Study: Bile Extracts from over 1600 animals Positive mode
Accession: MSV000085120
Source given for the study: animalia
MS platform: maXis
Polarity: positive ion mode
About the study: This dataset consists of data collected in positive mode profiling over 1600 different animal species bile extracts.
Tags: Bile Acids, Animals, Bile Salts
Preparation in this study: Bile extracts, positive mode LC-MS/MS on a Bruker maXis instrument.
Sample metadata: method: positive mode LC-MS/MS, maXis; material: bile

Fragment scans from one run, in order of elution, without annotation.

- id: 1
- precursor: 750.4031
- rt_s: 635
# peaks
307.294 <0.097>, 544.280 <0.146>, 616.509 <0.121>, 616.565 <0.419>
617.557 <0.121>, 709.379 <1.000>, 710.375 <0.461>, 711.284 <0.097>
711.381 <0.682>, 712.378 <0.137>
//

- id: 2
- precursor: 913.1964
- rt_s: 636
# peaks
146.979 <0.058>, 223.064 <0.099>, 299.059 <0.115>, 355.066 <0.119>
356.064 <0.082>, 357.066 <0.157>, 359.026 <0.072>, 597.479 <0.062>
780.551 <0.111>, 913.191 <1.000>
//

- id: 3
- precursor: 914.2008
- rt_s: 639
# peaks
146.978 <0.239>, 301.066 <0.136>, 355.070 <0.143>, 356.068 <0.150>
597.491 <0.150>, 721.476 <0.326>, 722.460 <0.128>, 780.555 <0.521>
781.562 <0.203>, 914.198 <1.000>
//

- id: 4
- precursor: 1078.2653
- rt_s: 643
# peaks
223.065 <0.050>, 226.953 <0.078>, 355.033 <0.051>, 355.070 <0.144>
356.066 <0.090>, 357.061 <0.054>, 371.097 <0.095>, 372.102 <0.058>
373.095 <0.064>, 1078.264 <1.000>
//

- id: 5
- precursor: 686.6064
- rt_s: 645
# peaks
158.968 <0.042>, 225.043 <0.016>, 226.943 <0.018>, 322.268 <0.016>
434.096 <0.017>, 616.559 <0.036>, 617.436 <0.016>, 617.573 <0.029>
684.538 <0.018>, 686.603 <1.000>
//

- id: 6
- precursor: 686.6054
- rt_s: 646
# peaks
158.962 <0.015>, 175.037 <0.012>, 226.893 <0.012>, 299.118 <0.012>
341.015 <0.015>, 359.017 <0.012>, 549.283 <0.011>, 616.552 <0.015>
617.567 <0.020>, 686.604 <1.000>
//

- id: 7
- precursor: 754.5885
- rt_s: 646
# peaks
184.073 <0.335>, 686.607 <1.000>, 687.609 <0.553>, 688.614 <0.123>
//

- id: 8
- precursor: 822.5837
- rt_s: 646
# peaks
686.447 <0.041>, 686.606 <1.000>, 687.515 <0.054>, 687.607 <0.368>
688.570 <0.055>, 688.612 <0.102>
//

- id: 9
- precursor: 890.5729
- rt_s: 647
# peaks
146.983 <0.046>, 158.963 <0.972>, 226.950 <1.000>, 227.937 <0.048>
227.955 <0.048>, 686.484 <0.061>, 686.599 <0.422>, 687.600 <0.123>
688.609 <0.105>
//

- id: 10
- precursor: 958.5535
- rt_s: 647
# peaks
158.964 <0.349>, 226.950 <1.000>, 294.939 <0.144>, 686.599 <0.155>
687.607 <0.074>
//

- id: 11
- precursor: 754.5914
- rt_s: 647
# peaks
184.073 <0.177>, 686.603 <1.000>, 687.609 <0.499>, 688.607 <0.098>
//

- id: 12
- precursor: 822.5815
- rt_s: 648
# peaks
686.603 <1.000>, 687.610 <0.462>, 688.600 <0.125>
//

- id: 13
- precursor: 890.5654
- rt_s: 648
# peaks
158.963 <0.786>, 159.972 <0.040>, 226.951 <1.000>, 686.602 <0.384>
687.606 <0.167>, 688.614 <0.066>
//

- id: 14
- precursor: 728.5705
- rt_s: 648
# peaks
184.072 <0.042>, 660.420 <0.040>, 660.587 <1.000>, 661.597 <0.437>
662.595 <0.167>, 685.424 <0.077>
//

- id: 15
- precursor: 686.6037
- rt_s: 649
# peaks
147.004 <0.005>, 284.996 <0.006>, 322.254 <0.008>, 355.072 <0.005>
618.591 <0.007>, 619.531 <0.009>, 620.539 <0.007>, 668.598 <0.009>
684.568 <0.009>, 686.603 <1.000>
//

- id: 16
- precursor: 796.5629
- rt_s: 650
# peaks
660.588 <1.000>, 661.485 <0.046>, 661.595 <0.480>, 662.594 <0.124>
//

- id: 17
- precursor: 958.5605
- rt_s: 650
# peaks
158.961 <0.208>, 226.952 <1.000>, 294.937 <0.154>, 686.602 <0.135>
687.594 <0.078>
//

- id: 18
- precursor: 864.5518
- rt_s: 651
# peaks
158.964 <0.926>, 159.970 <0.044>, 226.949 <1.000>, 227.958 <0.075>
660.591 <0.286>, 661.593 <0.237>, 662.605 <0.132>
//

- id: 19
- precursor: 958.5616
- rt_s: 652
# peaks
158.963 <0.208>, 226.952 <1.000>, 294.939 <0.062>, 686.614 <0.169>
687.605 <0.076>
//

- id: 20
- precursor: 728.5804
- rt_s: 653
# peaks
660.589 <1.000>, 661.594 <0.447>, 662.602 <0.102>
//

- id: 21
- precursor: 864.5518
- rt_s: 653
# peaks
158.964 <1.000>, 226.952 <0.807>, 660.485 <0.041>, 660.589 <0.381>
661.589 <0.148>, 662.610 <0.052>
//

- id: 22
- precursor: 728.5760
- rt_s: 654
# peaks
660.587 <1.000>, 661.591 <0.420>, 662.592 <0.119>
//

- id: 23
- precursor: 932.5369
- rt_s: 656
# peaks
158.962 <0.415>, 226.950 <1.000>, 294.940 <0.108>, 660.596 <0.153>
661.592 <0.052>, 662.605 <0.043>
//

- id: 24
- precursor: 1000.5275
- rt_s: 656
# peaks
158.964 <0.295>, 226.949 <1.000>, 294.911 <0.057>, 294.939 <0.092>
660.601 <0.117>, 661.605 <0.041>, 998.713 <0.087>
//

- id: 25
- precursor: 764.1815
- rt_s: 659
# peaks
167.057 <0.227>, 184.072 <0.151>, 225.042 <0.147>, 239.093 <0.208>
299.059 <0.340>, 300.063 <0.272>, 301.053 <0.323>, 359.033 <0.147>
361.026 <0.298>, 764.180 <1.000>
//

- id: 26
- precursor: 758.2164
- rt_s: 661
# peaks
167.055 <0.585>, 184.072 <0.938>, 225.042 <0.281>, 239.094 <0.387>
299.059 <1.000>, 300.059 <0.245>, 355.065 <0.298>, 359.025 <0.547>
415.034 <0.272>, 686.602 <0.204>
//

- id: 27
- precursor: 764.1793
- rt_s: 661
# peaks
167.057 <0.155>, 168.061 <0.106>, 184.072 <0.216>, 241.090 <0.113>
299.060 <0.169>, 300.058 <0.193>, 301.059 <0.247>, 361.028 <0.127>
630.580 <0.110>, 764.182 <1.000>
//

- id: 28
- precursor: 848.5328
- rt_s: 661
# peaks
146.980 <0.882>, 226.952 <0.250>, 597.407 <0.192>, 597.460 <0.577>
598.475 <0.428>, 721.474 <0.378>, 722.458 <0.351>, 780.546 <1.000>
781.517 <0.261>, 781.551 <0.366>
//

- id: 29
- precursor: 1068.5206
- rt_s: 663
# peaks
158.966 <0.101>, 226.949 <1.000>, 294.934 <0.146>, 362.931 <0.153>
430.901 <0.061>, 996.731 <0.060>, 998.718 <0.060>, 999.712 <0.048>
//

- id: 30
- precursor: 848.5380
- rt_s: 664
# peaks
146.981 <0.560>, 575.509 <0.190>, 597.446 <0.240>, 597.486 <0.255>
598.488 <0.191>, 721.447 <0.308>, 721.488 <0.442>, 780.547 <1.000>
781.501 <0.209>, 781.552 <0.294>
//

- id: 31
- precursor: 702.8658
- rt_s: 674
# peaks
158.966 <0.231>, 226.949 <1.000>, 294.935 <0.112>, 297.138 <0.046>
335.132 <0.040>, 362.913 <0.081>, 430.904 <0.064>, 700.604 <0.114>
//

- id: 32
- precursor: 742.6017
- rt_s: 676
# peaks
167.054 <0.053>, 200.949 <0.090>, 226.949 <0.070>, 270.975 <0.072>
674.458 <0.042>, 674.609 <1.000>, 675.536 <0.063>, 675.612 <0.306>
676.561 <0.047>, 676.609 <0.137>
//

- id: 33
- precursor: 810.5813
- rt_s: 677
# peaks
146.977 <0.117>, 184.075 <0.158>, 226.947 <0.076>, 461.191 <0.047>
624.491 <0.053>, 625.523 <0.062>, 674.445 <0.053>, 674.606 <1.000>
675.607 <0.512>, 676.607 <0.130>
//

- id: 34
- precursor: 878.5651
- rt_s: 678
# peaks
158.965 <0.788>, 159.968 <0.159>, 226.897 <0.098>, 226.951 <1.000>
227.960 <0.101>, 270.971 <0.100>, 674.410 <0.087>, 674.615 <0.435>
675.608 <0.295>, 806.585 <0.092>
//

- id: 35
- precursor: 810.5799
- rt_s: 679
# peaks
146.984 <0.046>, 184.078 <0.076>, 674.603 <1.000>, 675.513 <0.047>
675.607 <0.506>, 676.623 <0.127>
//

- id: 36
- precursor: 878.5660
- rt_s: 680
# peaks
158.926 <0.052>, 158.964 <1.000>, 226.952 <0.937>, 227.958 <0.082>
674.600 <0.412>, 675.541 <0.058>, 675.598 <0.206>, 676.591 <0.045>
806.552 <0.046>, 807.580 <0.048>
//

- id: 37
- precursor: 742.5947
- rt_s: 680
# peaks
671.617 <0.041>, 674.606 <1.000>, 675.520 <0.044>, 675.605 <0.506>
676.612 <0.108>
//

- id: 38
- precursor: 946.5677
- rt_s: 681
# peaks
158.965 <0.323>, 226.951 <1.000>, 227.955 <0.056>, 294.922 <0.084>
674.602 <0.142>, 675.626 <0.063>
//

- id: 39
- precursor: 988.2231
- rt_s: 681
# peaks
167.054 <0.129>, 223.057 <0.161>, 225.048 <0.157>, 299.066 <0.314>
355.071 <0.246>, 356.064 <0.131>, 357.070 <0.202>, 780.554 <0.266>
781.527 <0.154>, 988.214 <1.000>
//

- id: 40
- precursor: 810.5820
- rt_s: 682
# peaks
670.608 <0.050>, 671.607 <0.054>, 674.605 <1.000>, 675.609 <0.524>
676.619 <0.158>
//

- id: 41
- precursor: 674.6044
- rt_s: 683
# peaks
171.124 <0.007>, 670.607 <0.010>, 671.442 <0.016>, 671.619 <0.151>
672.546 <0.028>, 672.616 <0.052>, 674.604 <1.000>
//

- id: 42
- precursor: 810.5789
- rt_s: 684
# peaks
670.612 <0.070>, 671.608 <0.054>, 674.604 <1.000>, 675.610 <0.464>
676.613 <0.122>
//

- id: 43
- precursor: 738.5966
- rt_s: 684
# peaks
670.610 <0.638>, 671.612 <0.266>, 672.612 <0.078>, 674.490 <0.070>
674.606 <1.000>, 675.604 <0.103>
//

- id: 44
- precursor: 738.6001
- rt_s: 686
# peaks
670.608 <0.680>, 671.532 <0.109>, 671.612 <0.459>, 672.625 <0.073>
674.604 <1.000>, 675.580 <0.063>, 675.616 <0.089>, 696.583 <0.047>
//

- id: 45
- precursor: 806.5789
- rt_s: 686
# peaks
146.982 <0.106>, 184.078 <0.052>, 621.494 <0.042>, 623.506 <0.061>
670.612 <0.423>, 671.610 <0.235>, 672.617 <0.081>, 674.607 <1.000>
675.607 <0.138>
//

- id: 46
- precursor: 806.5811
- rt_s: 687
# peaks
146.980 <0.146>, 184.077 <0.123>, 623.485 <0.060>, 670.614 <0.780>
671.616 <0.378>, 672.610 <0.068>, 674.609 <1.000>, 675.618 <0.142>
806.572 <0.070>
//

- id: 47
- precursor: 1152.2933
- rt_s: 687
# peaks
226.951 <1.000>, 294.939 <0.265>, 299.052 <0.425>, 355.059 <0.524>
356.069 <0.432>, 359.031 <0.347>, 371.107 <0.285>, 373.099 <0.274>
431.092 <0.358>, 1152.291 <0.926>
//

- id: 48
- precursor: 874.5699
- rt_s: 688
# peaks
146.970 <0.052>, 146.985 <0.065>, 158.964 <0.772>, 226.950 <1.000>
227.023 <0.085>, 670.610 <0.281>, 671.578 <0.071>, 674.524 <0.049>
674.598 <0.275>, 806.555 <0.099>
//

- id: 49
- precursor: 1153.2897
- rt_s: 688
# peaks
226.949 <0.457>, 355.061 <0.176>, 356.066 <0.151>, 357.064 <0.189>
359.037 <0.187>, 372.103 <0.161>, 373.093 <0.207>, 447.120 <0.122>
1151.279 <1.000>, 1153.282 <0.844>
//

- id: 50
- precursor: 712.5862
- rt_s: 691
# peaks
641.374 <0.040>, 644.423 <0.054>, 644.501 <0.126>, 644.597 <1.000>
645.597 <0.466>, 646.578 <0.075>
//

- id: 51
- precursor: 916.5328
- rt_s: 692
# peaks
146.981 <0.256>, 158.964 <0.338>, 226.952 <1.000>, 597.488 <0.264>
598.494 <0.164>, 721.482 <0.283>, 780.560 <0.306>, 781.555 <0.211>
850.677 <0.126>, 852.701 <0.133>
//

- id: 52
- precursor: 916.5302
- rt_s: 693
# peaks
146.983 <0.274>, 158.966 <0.418>, 226.952 <1.000>, 597.490 <0.291>
598.499 <0.112>, 721.479 <0.130>, 722.503 <0.088>, 780.553 <0.393>
781.549 <0.187>, 852.676 <0.111>
//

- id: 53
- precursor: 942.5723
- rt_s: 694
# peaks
146.986 <0.138>, 158.964 <0.848>, 226.951 <1.000>, 227.952 <0.159>
294.907 <0.096>, 294.938 <0.160>, 623.502 <0.104>, 624.503 <0.087>
670.592 <0.169>, 674.608 <0.088>
//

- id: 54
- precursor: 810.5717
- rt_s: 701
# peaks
146.977 <0.208>, 184.074 <0.271>, 226.953 <0.118>, 270.979 <0.120>
670.622 <0.070>, 671.615 <0.110>, 674.602 <1.000>, 675.609 <0.458>
676.601 <0.159>, 748.485 <0.056>
//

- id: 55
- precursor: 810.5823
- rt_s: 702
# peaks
146.981 <0.157>, 184.069 <0.197>, 270.975 <0.091>, 601.513 <0.079>
670.565 <0.070>, 670.621 <0.119>, 671.615 <0.067>, 674.600 <1.000>
675.607 <0.438>, 676.579 <0.120>
//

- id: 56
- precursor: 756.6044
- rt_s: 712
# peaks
146.979 <0.071>, 184.031 <0.077>, 184.072 <1.000>, 185.076 <0.049>
688.483 <0.041>, 688.616 <0.546>, 689.628 <0.201>, 690.625 <0.093>
//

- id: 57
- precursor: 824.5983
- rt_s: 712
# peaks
329.234 <0.044>, 550.965 <0.048>, 670.583 <0.060>, 688.441 <0.061>
688.480 <0.110>, 688.619 <1.000>, 689.612 <0.328>, 690.617 <0.159>
754.523 <0.049>, 822.555 <0.058>
//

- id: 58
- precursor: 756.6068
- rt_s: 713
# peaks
124.997 <0.043>, 146.981 <0.057>, 184.029 <0.059>, 184.072 <1.000>
185.085 <0.074>, 688.465 <0.057>, 688.614 <0.875>, 689.628 <0.335>
690.633 <0.139>
//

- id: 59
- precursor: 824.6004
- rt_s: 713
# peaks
146.981 <0.040>, 688.622 <1.000>, 689.432 <0.045>, 689.475 <0.058>
689.628 <0.470>, 690.620 <0.179>, 769.466 <0.052>
//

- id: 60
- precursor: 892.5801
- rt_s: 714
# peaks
158.964 <1.000>, 226.952 <0.955>, 227.941 <0.062>, 270.976 <0.064>
482.929 <0.062>, 688.620 <0.347>, 689.620 <0.191>, 690.632 <0.062>
822.530 <0.061>, 843.907 <0.115>
//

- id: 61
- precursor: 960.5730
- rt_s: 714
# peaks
158.965 <0.254>, 226.950 <1.000>, 243.946 <0.043>, 294.938 <0.138>
688.615 <0.120>, 689.588 <0.049>
//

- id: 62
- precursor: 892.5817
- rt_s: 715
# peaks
158.927 <0.060>, 158.962 <0.592>, 226.950 <1.000>, 228.953 <0.042>
688.543 <0.077>, 688.626 <0.269>, 689.589 <0.091>, 689.624 <0.115>
690.623 <0.041>, 822.522 <0.057>
//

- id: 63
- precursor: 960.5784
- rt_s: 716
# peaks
158.963 <0.359>, 226.952 <1.000>, 227.949 <0.053>, 228.960 <0.053>
294.937 <0.095>, 688.618 <0.115>, 689.630 <0.051>
//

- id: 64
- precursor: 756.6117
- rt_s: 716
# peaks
184.073 <0.603>, 688.499 <0.079>, 688.621 <1.000>, 689.625 <0.511>
690.633 <0.128>
//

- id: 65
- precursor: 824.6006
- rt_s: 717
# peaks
688.622 <1.000>, 689.621 <0.402>, 690.623 <0.152>
//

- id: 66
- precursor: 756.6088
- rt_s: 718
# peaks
184.073 <0.349>, 688.620 <1.000>, 689.624 <0.472>, 690.627 <0.141>
//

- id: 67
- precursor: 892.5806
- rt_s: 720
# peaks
158.962 <0.646>, 226.950 <1.000>, 227.954 <0.052>, 688.621 <0.263>
689.619 <0.146>, 690.626 <0.043>
//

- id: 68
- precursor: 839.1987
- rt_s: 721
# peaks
226.950 <0.316>, 239.096 <0.092>, 299.059 <0.102>, 301.049 <0.085>
357.070 <0.098>, 362.922 <0.093>, 688.615 <0.082>, 837.035 <0.094>
837.202 <1.000>, 839.189 <0.798>
//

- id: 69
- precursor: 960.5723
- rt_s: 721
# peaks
158.962 <0.323>, 226.949 <1.000>, 294.934 <0.127>, 688.622 <0.111>
689.625 <0.065>, 690.647 <0.040>
//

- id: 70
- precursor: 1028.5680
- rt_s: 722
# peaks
158.963 <0.234>, 226.949 <1.000>, 294.934 <0.128>, 688.617 <0.102>
//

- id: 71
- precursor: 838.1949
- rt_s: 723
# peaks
167.056 <0.207>, 226.951 <0.310>, 239.096 <0.205>, 241.093 <0.118>
299.057 <0.155>, 300.064 <0.193>, 355.066 <0.158>, 356.067 <0.123>
357.064 <0.273>, 838.190 <1.000>
//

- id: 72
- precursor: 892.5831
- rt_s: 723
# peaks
158.920 <0.049>, 158.963 <1.000>, 226.950 <0.923>, 227.948 <0.051>
243.947 <0.051>, 688.621 <0.279>, 689.571 <0.096>, 689.620 <0.145>
690.596 <0.055>, 690.648 <0.078>
//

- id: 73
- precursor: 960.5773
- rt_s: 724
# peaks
158.964 <0.314>, 226.951 <1.000>, 294.938 <0.117>, 688.619 <0.161>
689.628 <0.078>
//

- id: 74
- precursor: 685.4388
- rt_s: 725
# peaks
126.021 <0.638>, 226.948 <1.000>, 497.189 <0.594>
//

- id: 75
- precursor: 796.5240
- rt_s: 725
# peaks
167.979 <0.169>, 184.075 <0.211>, 185.984 <0.173>, 226.943 <0.225>
457.226 <0.350>, 458.221 <0.112>, 658.558 <0.121>, 658.605 <0.157>
659.600 <0.229>, 796.528 <1.000>
//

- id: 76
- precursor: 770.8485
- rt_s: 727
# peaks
158.961 <0.316>, 164.009 <0.219>, 226.952 <1.000>, 294.941 <0.121>
307.287 <0.091>, 362.918 <0.098>, 463.211 <0.092>, 611.536 <0.123>
633.511 <0.100>, 731.497 <0.249>
//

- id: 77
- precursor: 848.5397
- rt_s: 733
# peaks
146.981 <0.931>, 575.504 <0.248>, 576.510 <0.152>, 597.486 <0.669>
598.482 <0.174>, 721.476 <0.533>, 722.485 <0.227>, 780.554 <1.000>
781.556 <0.448>, 782.535 <0.140>
//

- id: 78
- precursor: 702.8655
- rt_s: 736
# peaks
158.964 <0.125>, 184.072 <1.000>, 185.076 <0.068>, 226.951 <0.595>
362.928 <0.054>
//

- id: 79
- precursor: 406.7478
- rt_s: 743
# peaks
124.999 <0.148>, 163.011 <0.271>, 184.076 <0.247>, 189.006 <0.148>
191.000 <0.163>, 333.153 <0.294>, 335.165 <1.000>, 336.167 <0.257>
351.160 <0.287>, 353.173 <0.174>
//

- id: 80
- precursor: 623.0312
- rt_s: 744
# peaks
331.949 <0.152>, 393.971 <0.255>, 415.971 <0.096>, 455.992 <0.204>
475.988 <0.136>, 477.989 <0.390>, 540.009 <1.000>, 541.000 <0.111>
558.016 <0.321>, 623.030 <0.961>
//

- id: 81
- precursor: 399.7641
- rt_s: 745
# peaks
124.997 <0.181>, 133.970 <0.322>, 184.074 <0.789>, 256.004 <0.472>
264.267 <0.266>, 274.013 <0.245>, 331.217 <0.232>, 337.203 <1.000>
338.211 <0.339>, 355.217 <0.264>
//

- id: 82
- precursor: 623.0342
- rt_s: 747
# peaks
331.956 <0.148>, 393.973 <0.290>, 415.974 <0.149>, 455.983 <0.146>
475.992 <0.217>, 477.989 <0.440>, 540.007 <0.957>, 541.009 <0.142>
558.016 <0.387>, 623.028 <1.000>
//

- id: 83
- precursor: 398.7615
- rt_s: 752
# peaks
115.959 <0.166>, 133.968 <1.000>, 149.992 <0.120>, 151.982 <0.200>
167.025 <0.143>, 184.073 <0.148>, 256.003 <0.316>, 256.886 <0.152>
337.205 <0.420>, 393.973 <0.123>
//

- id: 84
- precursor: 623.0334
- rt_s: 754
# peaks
289.945 <0.139>, 393.970 <0.269>, 413.976 <0.166>, 415.972 <0.146>
455.983 <0.242>, 475.993 <0.213>, 477.990 <0.370>, 540.006 <1.000>
558.015 <0.390>, 623.032 <0.981>
//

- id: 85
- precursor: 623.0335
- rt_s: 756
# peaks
393.970 <0.211>, 413.976 <0.218>, 415.972 <0.148>, 455.989 <0.213>
475.997 <0.284>, 477.991 <0.448>, 540.006 <1.000>, 541.007 <0.134>
558.015 <0.352>, 623.032 <0.975>
//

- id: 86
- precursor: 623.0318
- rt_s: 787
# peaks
331.955 <0.146>, 393.970 <0.225>, 413.978 <0.173>, 415.975 <0.140>
455.988 <0.213>, 475.991 <0.218>, 477.988 <0.379>, 540.006 <1.000>
558.013 <0.320>, 623.031 <0.914>
//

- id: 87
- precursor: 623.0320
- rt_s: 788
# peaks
331.955 <0.132>, 393.972 <0.250>, 413.975 <0.157>, 415.975 <0.147>
455.988 <0.224>, 475.993 <0.242>, 477.991 <0.403>, 540.006 <1.000>
558.015 <0.340>, 623.031 <0.842>
//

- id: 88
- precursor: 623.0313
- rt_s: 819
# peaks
331.954 <0.140>, 393.971 <0.264>, 415.972 <0.178>, 455.986 <0.238>
475.996 <0.236>, 477.989 <0.463>, 540.005 <0.979>, 541.007 <0.138>
558.017 <0.389>, 623.032 <1.000>
//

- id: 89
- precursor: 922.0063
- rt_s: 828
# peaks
301.139 <0.224>, 302.142 <0.068>, 302.947 <0.055>, 542.828 <0.057>
666.821 <0.056>, 922.016 <1.000>
//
